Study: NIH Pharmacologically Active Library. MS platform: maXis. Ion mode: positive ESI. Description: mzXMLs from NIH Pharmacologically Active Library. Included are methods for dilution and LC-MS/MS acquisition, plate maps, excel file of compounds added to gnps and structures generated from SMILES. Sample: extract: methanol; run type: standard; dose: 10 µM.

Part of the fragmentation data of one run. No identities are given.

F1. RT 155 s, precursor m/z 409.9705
<pre>
213.9734:100
215.9714:70
135.0508:18
95.9548:15
216.9755:15
323.2222:14
214.9799:13
389.9865:13
196.9514:12
134.9713:11
171.9362:11
341.2259:10
85.9461:10
363.2929:10
334.8705:9
198.0394:8
289.1430:8
313.1702:8
175.0268:7
188.9456:6
217.0882:5
61.9328:4
</pre>

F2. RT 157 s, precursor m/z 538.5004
<pre>
168.9843:100
124.9388:87
114.0929:75
510.0011:75
236.0963:72
424.4875:69
94.0865:62
372.2008:62
433.9338:62
425.2587:59
250.9025:57
353.9310:54
198.0422:52
238.9673:52
331.9704:48
359.1886:46
453.2697:46
422.3415:41
213.9735:39
374.8049:36
248.0921:28
494.2451:21
296.0094:8
</pre>

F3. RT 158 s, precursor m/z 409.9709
<pre>
215.9705:100
213.9728:83
135.0546:16
216.9679:11
198.9464:6
214.9744:6
280.0644:5
217.9660:4
168.1368:4
108.1249:4
107.8829:4
171.9490:4
199.9374:4
136.0588:4
176.9914:4
197.9499:4
90.9034:4
215.1543:4
295.1164:4
160.9783:4
154.8857:4
98.9827:4
153.9582:4
214.0193:4
281.9962:4
286.9812:4
196.9488:3
135.0974:3
</pre>

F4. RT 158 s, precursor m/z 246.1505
<pre>
136.0733:100
199.1193:22
139.0443:20
151.0751:18
178.0813:18
153.0385:18
188.0642:17
212.9587:17
152.0479:16
136.0194:14
170.0546:12
186.9320:11
202.1215:9
235.1187:5
</pre>

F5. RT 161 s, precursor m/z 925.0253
<pre>
922.0076:100
923.0102:35
789.9950:12
677.9758:12
321.9228:6
565.9613:5
791.0123:3
245.9422:3
545.9357:3
453.9538:3
</pre>

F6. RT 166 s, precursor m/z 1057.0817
<pre>
943.9832:100
136.0721:64
944.9891:26
836.1713:25
561.7487:24
777.2664:23
175.9761:23
107.9635:21
767.8566:19
977.9446:19
137.9832:18
655.7498:18
137.0846:18
848.5558:18
762.9671:17
861.2067:16
888.9480:16
531.8314:15
799.6143:15
287.8079:15
618.9091:15
761.8460:14
711.8312:14
717.8762:14
726.6483:14
684.7366:14
837.5416:14
138.9997:13
</pre>

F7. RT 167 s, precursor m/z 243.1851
<pre>
145.0509:100
102.0911:43
82.0159:36
232.9662:34
168.9146:30
71.9454:30
130.1580:28
212.9153:24
167.1603:23
202.0990:21
176.9385:10
</pre>

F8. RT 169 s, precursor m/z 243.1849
<pre>
102.0929:100
123.1181:25
73.9170:15
186.9295:14
202.1302:14
103.1002:13
121.1046:13
205.9025:13
83.0774:12
95.0872:12
117.0004:12
155.0617:12
128.1109:11
108.0833:10
124.1172:10
184.1696:10
93.0720:9
115.9908:6
141.1126:3
</pre>

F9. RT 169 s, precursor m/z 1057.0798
<pre>
943.9886:100
490.1216:42
944.9734:40
98.9610:36
118.1117:34
593.3719:34
136.0736:32
215.9054:32
901.6866:32
742.5129:31
922.7253:31
946.3992:29
787.1806:26
127.0658:26
911.6348:26
137.0847:25
236.0873:25
560.0286:25
503.2373:24
753.3390:23
212.0450:20
543.0017:20
922.8221:19
912.2778:18
931.9802:18
721.0690:17
922.0242:17
943.2974:17
</pre>

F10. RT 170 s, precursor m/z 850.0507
<pre>
807.9996:100
675.9742:35
808.9832:32
436.9370:19
523.9482:19
319.9446:19
807.8866:19
320.9172:17
524.9373:17
543.6187:16
236.9536:16
371.3110:16
484.9318:16
543.9742:16
347.7766:15
498.8492:15
363.4489:14
442.3076:14
185.9430:13
341.9112:13
491.9078:13
655.9789:13
288.3215:13
554.9909:13
368.9829:12
471.9806:12
299.9400:12
535.8047:11
</pre>

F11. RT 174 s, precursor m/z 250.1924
<pre>
116.1080:100
102.0922:66
123.1185:50
202.1055:34
117.1133:29
145.0501:25
131.0063:21
155.1336:19
103.1001:18
109.9810:18
188.1505:18
99.0145:17
142.1186:17
234.9508:17
120.0555:17
95.0854:15
101.9551:15
136.0705:15
134.9815:14
172.0956:14
198.9172:14
139.9612:14
212.9879:12
171.0997:11
98.9531:9
</pre>

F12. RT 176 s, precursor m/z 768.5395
<pre>
768.5346:100
102.0930:53
202.1272:32
578.2029:30
386.2800:26
102.0435:25
436.8326:24
437.2279:24
475.7408:24
170.1636:24
202.1017:22
385.2687:22
416.9152:21
285.1836:20
324.2149:20
467.0811:20
468.3599:19
284.1862:19
585.3605:18
595.7786:18
311.8650:17
231.9980:17
668.4553:17
303.1990:16
485.9312:16
607.8676:14
656.7234:13
594.1329:13
</pre>
